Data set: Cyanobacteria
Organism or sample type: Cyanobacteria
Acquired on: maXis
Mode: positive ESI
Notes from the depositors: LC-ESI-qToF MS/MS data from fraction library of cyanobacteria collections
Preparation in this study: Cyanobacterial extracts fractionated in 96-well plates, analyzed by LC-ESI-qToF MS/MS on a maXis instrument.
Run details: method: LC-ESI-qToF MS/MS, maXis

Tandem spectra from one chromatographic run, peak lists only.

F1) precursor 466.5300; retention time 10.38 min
466.534 445
428.284 455
428.212 69
427.281 999
423.141 66
330.161 64
306.871 68
249.044 66
226.941 85
150.021 64

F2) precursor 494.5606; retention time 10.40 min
494.565 999
428.286 129
427.283 326
425.136 62
398.342 55
242.281 68
242.251 47
241.153 61
235.797 64
226.951 132

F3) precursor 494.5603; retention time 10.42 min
494.564 999
491.433 43
429.295 73
428.285 145
427.279 407
415.371 45
296.797 46
270.247 69
226.952 201
220.938 45

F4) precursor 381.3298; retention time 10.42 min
381.333 999
378.347 66
364.762 63
353.726 68
340.351 65
322.304 63
243.939 63
242.927 65
158.963 63
145.942 65

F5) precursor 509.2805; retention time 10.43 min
442.299 318
441.297 999
439.275 65
315.154 59
289.801 33
257.270 30

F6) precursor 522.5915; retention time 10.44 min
522.595 999
520.390 91
442.301 202
441.296 253
389.852 74
320.865 86
270.314 96
252.875 90
211.114 68
184.890 80

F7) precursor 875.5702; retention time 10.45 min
460.277 61
459.271 115
458.273 421
457.270 999
456.839 41
456.263 40
442.300 33
441.298 47
362.934 40
226.951 83

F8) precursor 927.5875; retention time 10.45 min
925.629 35
924.570 41
859.592 70
510.289 36
509.281 121
508.580 95
459.306 30
443.303 70
442.300 339
441.296 999

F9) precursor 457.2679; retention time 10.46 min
457.274 999
455.335 80
454.458 53
441.304 60
438.797 55
427.285 116
389.181 61
345.267 56
219.137 54
219.096 52

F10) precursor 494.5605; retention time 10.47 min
494.565 999
492.545 163
492.402 91
453.778 107
427.285 432
270.329 90
270.241 210
226.948 347
197.894 87
158.968 135

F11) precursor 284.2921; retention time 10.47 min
284.293 999
267.168 69
266.281 64
231.136 93
215.061 74
199.131 74
185.078 72
146.948 82
113.060 69
99.122 92

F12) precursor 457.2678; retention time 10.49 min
457.271 999
455.260 67
447.301 101
438.288 115
413.285 63
402.283 73
384.219 69
336.103 68
320.865 180
199.170 75

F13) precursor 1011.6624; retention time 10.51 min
1011.669 999
699.442 139
685.465 120
592.484 129
442.301 338
441.296 452
430.911 209
321.861 163
320.864 198
226.950 144

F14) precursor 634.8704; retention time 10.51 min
476.310 302
441.300 289
435.447 289
430.912 657
362.927 841
226.951 999
220.065 381
215.073 309
158.964 598
112.050 302

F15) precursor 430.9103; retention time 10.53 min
429.313 113
429.297 120
428.283 253
427.280 56
364.146 58
305.175 56
227.953 92
226.952 999
196.978 69
158.963 144

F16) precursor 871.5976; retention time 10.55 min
869.616 45
868.615 48
459.273 44
458.272 179
457.270 999
455.309 45
454.299 76
453.296 135
442.303 32
441.297 164

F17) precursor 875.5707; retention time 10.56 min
460.274 54
459.271 141
458.275 215
457.272 999
455.311 56
454.297 32
453.297 53
442.302 33
441.295 73

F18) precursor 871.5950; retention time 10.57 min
868.625 105
867.609 57
459.276 65
458.275 251
457.272 999
455.313 80
454.300 116
453.297 204
442.295 36
441.295 199

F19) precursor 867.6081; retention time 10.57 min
867.615 738
453.297 999
445.311 193
444.306 707
443.303 518
442.296 620
441.297 818
320.861 124
315.155 131
226.951 292

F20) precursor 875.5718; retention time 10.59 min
460.276 51
459.273 83
458.275 234
457.272 999
456.314 35
455.311 69
454.305 33
453.296 92
442.299 73
441.297 125

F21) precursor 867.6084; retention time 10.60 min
867.615 572
455.311 170
454.300 125
453.293 797
445.309 122
444.305 514
443.303 395
442.304 362
441.297 999
329.171 127

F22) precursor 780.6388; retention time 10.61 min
778.521 75
711.363 103
443.301 86
442.304 251
441.296 999
362.926 203
359.149 100
226.953 333
172.829 69
158.964 303

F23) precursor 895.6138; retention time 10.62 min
624.472 88
482.325 86
481.555 86
480.548 199
477.312 271
442.299 250
441.297 999
341.017 97
242.917 101
223.155 107

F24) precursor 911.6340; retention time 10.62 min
911.639 238
909.644 132
908.688 132
498.899 238
495.572 317
494.567 999
493.120 140
441.293 304
226.954 200
158.959 187

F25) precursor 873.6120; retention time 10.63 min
459.270 122
458.277 465
457.272 999
456.317 225
455.314 703
454.301 128
453.296 272
443.303 89
442.299 396
441.297 806

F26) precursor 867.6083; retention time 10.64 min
867.618 484
455.314 450
454.303 246
453.296 701
445.309 91
444.303 201
443.304 233
442.297 389
441.298 999
315.159 117

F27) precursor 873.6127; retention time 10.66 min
459.272 71
458.274 201
457.272 759
456.316 225
455.314 899
454.302 50
453.298 201
443.301 58
442.302 291
441.299 999

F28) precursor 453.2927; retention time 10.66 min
453.298 999
451.229 198
450.462 153
436.439 188
401.968 143
385.257 164
315.150 245
260.895 157
149.021 164
109.102 184

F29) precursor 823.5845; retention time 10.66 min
823.589 999
821.597 157
443.311 108
441.302 129
440.295 84
408.200 82
404.317 91
373.198 78
331.200 94
239.928 80

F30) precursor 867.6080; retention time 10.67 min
867.616 175
456.317 40
455.313 534
454.303 97
453.295 467
445.309 43
444.311 133
443.304 131
442.303 183
441.297 999

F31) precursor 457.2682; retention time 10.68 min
457.270 237
455.315 999
315.150 34
175.013 40

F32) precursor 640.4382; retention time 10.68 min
640.443 999
638.461 42
637.965 59
506.321 34
487.375 23
472.903 21
441.300 23
272.213 22
263.990 24
223.124 21

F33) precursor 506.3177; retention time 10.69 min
442.300 167
441.297 999

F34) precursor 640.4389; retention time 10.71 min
640.446 999
638.451 23
637.954 28
581.767 18
575.134 19
506.325 21
441.292 24
388.792 18
228.023 38
226.954 25

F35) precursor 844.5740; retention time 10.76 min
844.579 999
842.477 165
842.113 124
702.869 150
442.289 193
441.302 345
430.920 343
427.288 175
362.927 201
226.951 507

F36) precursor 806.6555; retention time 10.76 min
735.533 133
586.890 111
443.349 113
442.297 428
441.297 999
388.841 157
388.356 232
362.922 242
226.953 143
215.146 125

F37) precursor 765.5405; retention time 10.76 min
765.547 999
761.581 74
599.486 74
441.292 117
437.760 80
425.248 75
348.261 97
226.951 241
205.964 77
134.998 87

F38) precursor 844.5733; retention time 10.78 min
844.581 999
711.096 57
442.298 88
441.296 77
430.913 119
427.283 105
414.284 59
362.926 61
242.933 62
226.951 262

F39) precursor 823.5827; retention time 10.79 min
823.590 999
736.892 95
551.361 106
456.315 203
455.311 492
390.269 103
388.352 124
226.955 149
184.892 118
158.964 97

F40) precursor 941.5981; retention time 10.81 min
873.614 86
523.605 93
523.306 144
522.595 274
509.285 112
456.319 290
455.313 999
443.309 103
442.302 202
441.297 987

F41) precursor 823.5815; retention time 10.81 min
823.592 999
821.595 91
604.893 98
460.174 94
456.317 126
455.310 210
393.306 93
388.352 155
343.735 89
226.954 98

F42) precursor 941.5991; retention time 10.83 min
873.625 138
523.302 149
522.595 142
509.281 96
508.579 118
457.316 89
456.317 279
455.313 999
442.301 290
441.296 961

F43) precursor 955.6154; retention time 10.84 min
953.665 37
888.627 64
887.633 72
525.301 35
523.604 106
523.300 233
522.597 249
457.322 42
456.316 299
455.312 999

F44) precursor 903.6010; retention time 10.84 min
901.628 66
770.852 111
634.880 60
473.291 244
472.290 477
471.289 999
441.294 73
430.918 59
362.927 57
226.952 218

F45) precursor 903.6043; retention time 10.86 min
702.887 54
634.874 70
473.292 119
472.288 351
471.288 999
468.319 77
467.315 61
455.312 109
362.927 87
226.953 131

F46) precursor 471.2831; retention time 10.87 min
471.286 999
468.374 87
455.313 97
445.203 85
400.202 71
362.353 94
265.967 109
221.009 69
189.032 80
133.988 74

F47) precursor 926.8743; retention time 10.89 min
846.576 141
498.898 188
496.579 204
495.567 635
494.565 999
455.323 184
441.296 317
430.910 168
362.927 144
226.951 307

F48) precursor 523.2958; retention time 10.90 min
457.321 84
456.317 267
455.314 999
270.321 35

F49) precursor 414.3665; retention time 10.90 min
414.372 999
412.453 51
371.159 43
365.945 46
311.346 37
278.142 35
266.746 42

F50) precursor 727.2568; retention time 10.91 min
724.521 135
686.431 151
685.434 116
456.319 159
455.314 151
294.937 813
276.142 133
227.952 129
226.951 999
158.965 327

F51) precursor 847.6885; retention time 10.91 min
846.080 71
845.577 208
845.077 247
844.578 359
456.314 317
455.314 632
416.375 78
415.374 354
414.371 999
226.951 89

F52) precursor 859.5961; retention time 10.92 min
859.586 31
443.302 82
442.299 351
441.297 999
438.501 46
430.916 54
362.927 58
315.156 47
226.950 123
158.964 35

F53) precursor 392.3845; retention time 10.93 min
392.387 999
324.904 75
294.275 87
276.175 83
266.239 75
226.956 80
156.143 77
133.100 75
130.159 88
90.084 79

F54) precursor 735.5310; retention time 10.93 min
735.533 999
733.535 155
732.825 101
455.312 114
430.909 113
319.221 80
305.177 90
301.175 105
226.952 198
158.961 196

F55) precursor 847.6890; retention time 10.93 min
845.585 290
845.083 419
844.582 623
456.317 406
455.313 672
415.429 106
415.372 215
414.370 999
413.261 129
158.964 111

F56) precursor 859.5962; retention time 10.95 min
856.498 59
455.304 71
444.307 48
443.305 92
442.300 335
441.297 999
430.911 143
362.919 91
315.152 58
226.953 96

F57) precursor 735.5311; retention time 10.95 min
735.533 999
733.534 95
698.977 83
455.314 108
430.914 120
315.174 128
301.172 78
188.059 95
185.888 85
158.965 151

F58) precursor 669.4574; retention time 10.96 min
669.463 999
667.498 84
666.424 104
494.442 76
455.306 126
395.170 66
240.155 66
236.134 88
235.129 313
226.950 99

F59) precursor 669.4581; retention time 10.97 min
669.463 999
667.476 40
640.450 45
455.309 78
362.919 80
272.190 37
241.179 54
235.130 174
226.951 82
197.248 37

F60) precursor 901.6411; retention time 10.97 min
473.287 98
472.289 261
471.285 999
470.327 210
469.328 531
467.309 157
457.315 65
456.314 135
455.310 492
226.950 62

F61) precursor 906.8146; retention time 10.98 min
635.880 71
498.909 62
474.288 93
473.286 240
472.290 365
471.286 999
470.326 208
456.315 134
455.310 182
226.951 226

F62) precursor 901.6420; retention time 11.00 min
473.291 115
472.292 224
471.286 923
470.330 306
469.328 958
468.313 98
467.312 262
456.315 352
455.313 999
226.952 173

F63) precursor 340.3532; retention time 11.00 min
340.357 999
318.025 57
284.286 59
255.234 69
228.232 62
205.203 59
200.194 57
149.137 69
138.990 72
116.110 54

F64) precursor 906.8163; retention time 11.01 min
566.895 79
473.288 170
472.289 274
471.287 999
470.332 331
469.329 221
457.319 115
456.317 281
455.311 238
226.950 127

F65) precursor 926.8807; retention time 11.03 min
498.903 92
496.568 102
495.570 294
494.567 999
491.329 65
456.315 60
455.313 96
430.911 91
362.928 106
226.950 180

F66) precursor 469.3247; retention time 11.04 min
469.329 999
467.537 25
467.375 20
467.313 91
466.823 14
466.535 26
466.326 17
329.170 17
315.155 17
175.014 20

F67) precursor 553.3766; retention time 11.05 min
553.383 376
551.707 64
551.639 133
551.360 71
550.622 106
456.317 169
455.312 999
442.300 63
441.294 92
169.085 62

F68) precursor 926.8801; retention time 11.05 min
498.901 142
495.567 453
494.567 999
493.541 65
491.327 67
455.313 138
441.298 84
430.914 64
362.933 122
226.951 110

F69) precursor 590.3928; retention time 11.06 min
590.395 67
588.433 55
587.407 54
550.353 61
487.328 42
457.323 72
456.843 51
456.313 297
455.314 999
162.022 43

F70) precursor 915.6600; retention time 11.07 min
494.567 195
486.304 123
485.297 206
471.330 128
471.285 126
470.333 522
469.329 999
455.318 136
329.171 97
226.953 120

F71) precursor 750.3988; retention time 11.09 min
747.854 68
746.847 65
713.378 135
712.378 434
711.380 504
710.385 500
709.379 999
305.178 68
252.871 71
226.952 100

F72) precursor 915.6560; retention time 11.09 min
494.565 35
487.307 41
485.300 108
480.555 35
471.332 48
471.287 78
470.330 323
469.328 999
467.312 36
226.949 39

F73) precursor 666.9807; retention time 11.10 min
663.476 223
663.238 213
430.910 469
362.931 432
333.206 196
248.947 189
235.130 999
226.953 223
173.158 209
158.964 304

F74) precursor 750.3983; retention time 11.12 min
746.848 100
713.381 74
712.377 263
711.382 420
710.382 408
709.377 999
680.442 92
679.432 104
226.956 114
213.038 63

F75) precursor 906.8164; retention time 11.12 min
634.874 163
472.286 210
471.333 484
471.285 213
470.332 999
469.328 946
457.319 347
456.317 867
455.313 808
226.953 223

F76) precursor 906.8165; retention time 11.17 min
702.865 136
472.340 92
471.335 280
471.286 111
470.333 999
469.328 702
457.319 184
456.317 879
455.313 657
226.954 206

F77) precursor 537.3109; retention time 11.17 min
535.419 67
470.333 529
469.329 999
456.791 95
441.304 105
336.929 69
280.264 66
270.323 69
200.955 61
182.150 78

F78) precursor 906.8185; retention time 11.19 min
902.655 90
471.334 300
470.331 999
469.328 690
457.320 251
456.317 816
455.314 631
362.926 117
226.950 244
158.965 89

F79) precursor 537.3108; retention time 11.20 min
535.478 44
534.384 62
534.311 42
472.356 45
471.336 124
470.332 381
469.329 999
359.017 42
169.125 42
149.143 44

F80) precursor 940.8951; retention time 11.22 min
770.856 73
498.899 134
495.570 439
494.565 999
469.329 132
430.918 60
362.925 105
282.066 61
268.860 58
226.952 246

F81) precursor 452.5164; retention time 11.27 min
452.516 999
450.360 298
417.284 135
389.161 131
386.954 160
385.175 183
366.128 202
318.877 150
252.878 173
180.986 154

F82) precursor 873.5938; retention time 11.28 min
873.602 999
702.861 114
566.888 139
470.322 113
469.329 132
455.311 206
441.294 163
438.503 108
430.913 193
226.950 245

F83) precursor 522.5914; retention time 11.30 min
522.595 999
520.579 36
520.436 37
520.333 43
483.340 29
457.317 43
456.319 65
455.310 166
320.858 36
270.311 93

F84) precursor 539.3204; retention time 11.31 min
539.322 470
537.576 84
537.328 61
537.252 65
536.608 179
536.579 60
471.338 62
470.331 427
469.326 999
399.170 79

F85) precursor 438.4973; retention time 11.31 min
438.500 999
436.163 59
406.220 66
372.196 63
371.166 162
302.962 81
300.892 60
167.109 77
158.964 68
135.052 92

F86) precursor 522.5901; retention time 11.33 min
522.596 999
520.582 72
520.429 65
483.346 62
480.522 42
455.309 107
362.945 35
326.316 36
298.269 35
184.886 55

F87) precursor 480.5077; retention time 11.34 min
480.514 999
475.870 61
442.301 93
331.176 52
317.182 59
313.147 61
256.262 80
243.921 60
158.969 76
111.116 52

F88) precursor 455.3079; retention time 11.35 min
455.314 999
453.520 87
453.377 27
452.517 113
422.292 27
387.155 22
320.861 43
301.230 27
276.049 23
228.966 28

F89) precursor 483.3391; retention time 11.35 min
483.344 999
481.518 589
481.258 118
480.516 621
450.717 81
412.046 81
256.265 137
242.286 103
129.117 78
116.106 77

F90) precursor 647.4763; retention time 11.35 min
647.486 999
645.421 90
644.433 107
586.366 86
405.207 83
336.219 90
335.217 95
323.142 138
226.950 112
158.966 87

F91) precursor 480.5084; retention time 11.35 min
480.512 999
441.299 69
425.463 46
284.310 43
257.269 70
256.261 103
242.279 60
228.231 80
141.162 39
133.075 42

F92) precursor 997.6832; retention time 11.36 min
997.697 999
995.629 76
685.462 160
532.183 54
469.327 87
420.890 66
372.167 54
335.220 69
226.949 182
158.964 55

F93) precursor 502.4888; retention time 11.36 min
502.496 999
500.527 105
499.319 155
463.347 82
461.341 95
431.998 75
323.260 77
254.869 109
228.952 152
226.951 220

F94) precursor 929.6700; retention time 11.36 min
494.559 136
485.337 115
485.302 243
484.397 121
484.346 201
483.395 143
483.345 999
469.328 686
362.925 113
226.952 115

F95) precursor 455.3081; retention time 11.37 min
455.314 999
453.788 19
453.525 52
452.790 19
452.518 104
440.467 22
391.233 16
320.864 21
318.810 20
190.978 17

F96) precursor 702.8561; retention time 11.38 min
700.481 168
699.990 223
699.489 999
698.986 645
498.905 145
469.330 148
430.911 733
362.923 206
226.951 769
158.965 250

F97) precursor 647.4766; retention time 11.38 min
645.498 638
645.426 610
644.533 481
643.927 462
580.449 564
335.223 999
323.131 500
226.952 804
205.089 481
141.171 500

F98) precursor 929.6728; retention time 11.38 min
494.563 91
485.348 145
485.305 130
484.346 160
483.344 748
480.552 88
480.524 71
470.330 194
469.328 999
226.951 188

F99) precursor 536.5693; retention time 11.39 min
536.573 515
533.370 220
470.331 494
469.325 999
399.248 111
399.171 153
379.189 101
377.192 174
318.792 103
200.952 184

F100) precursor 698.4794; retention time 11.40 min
698.486 999
696.505 23
696.013 21
695.436 27
566.888 90
469.334 24
430.916 80
362.922 44
235.131 24
226.952 69

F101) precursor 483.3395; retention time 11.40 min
483.345 999
481.518 568
481.330 49
480.514 585
464.487 34
450.750 41
441.293 96
285.309 37
284.316 36
256.262 59

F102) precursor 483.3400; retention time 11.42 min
483.344 999
481.514 467
481.325 28
480.514 600
424.743 19
329.171 18
285.340 18
257.263 27
256.264 37
228.233 32

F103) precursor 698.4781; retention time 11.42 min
698.484 999
664.431 19
566.893 34
498.899 43
430.911 74
362.927 55
283.156 18
226.950 105
158.965 26
133.003 18

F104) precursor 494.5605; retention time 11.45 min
494.567 999
456.311 12
455.309 12
430.915 17
362.929 48
294.939 10
242.284 14
226.952 105
158.965 11
116.053 11

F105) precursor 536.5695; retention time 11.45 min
534.556 79
515.306 79
470.330 248
469.328 999
311.312 79
270.320 164
189.017 76
177.115 78
155.077 102
144.889 95

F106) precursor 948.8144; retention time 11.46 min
502.493 172
494.564 282
484.346 93
483.346 240
471.332 117
470.333 232
469.330 999
430.910 178
226.954 224
158.972 93

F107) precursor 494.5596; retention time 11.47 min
494.565 999
492.548 12
492.408 12
455.313 38
362.928 35
270.316 12
243.287 11
242.280 23
226.952 148
158.963 18

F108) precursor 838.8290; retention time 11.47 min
835.607 123
770.841 144
702.863 175
634.877 169
566.891 499
430.913 388
362.923 296
359.756 121
226.950 999
158.962 273

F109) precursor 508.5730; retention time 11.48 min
470.336 157
469.329 999
439.163 105
381.191 90
256.270 104
234.894 72
226.957 72
217.042 70
180.093 85
135.056 70

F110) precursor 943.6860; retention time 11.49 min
941.645 155
939.609 212
495.558 136
494.567 252
484.347 314
483.345 999
469.329 207
362.923 130
226.952 205
158.966 130

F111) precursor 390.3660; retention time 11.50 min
390.369 999
374.348 49
280.054 58
253.058 50
252.873 60
201.997 60
178.997 58
158.958 54
149.023 55

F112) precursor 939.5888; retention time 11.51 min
939.600 328
903.594 201
495.561 238
494.565 385
484.341 181
483.342 999
469.312 205
362.927 207
226.949 878
158.962 151

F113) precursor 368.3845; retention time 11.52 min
368.388 999
366.233 31
342.909 31
312.323 164
309.342 32
301.182 41
301.134 26
256.259 104
252.872 33
130.160 45

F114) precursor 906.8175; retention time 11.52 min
904.125 388
903.626 435
903.118 566
902.627 515
634.875 312
566.887 326
498.902 201
368.388 349
362.923 228
226.952 999

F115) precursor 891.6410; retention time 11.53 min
891.649 999
888.578 151
523.594 188
522.598 531
476.352 136
430.909 172
362.927 188
244.164 131
226.950 615
216.926 136

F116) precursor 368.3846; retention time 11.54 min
368.389 999
313.327 62
312.328 72
257.267 39
256.269 60
186.908 36
184.890 61
166.945 43
132.170 35
130.159 57

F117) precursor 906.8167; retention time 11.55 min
904.626 155
903.616 236
903.124 453
902.619 395
770.857 395
702.858 172
634.877 166
430.915 242
294.942 190
226.953 999

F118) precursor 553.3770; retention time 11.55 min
553.379 443
551.632 223
551.354 220
550.707 127
550.625 510
485.362 140
484.348 273
483.347 999
455.315 137
226.950 249
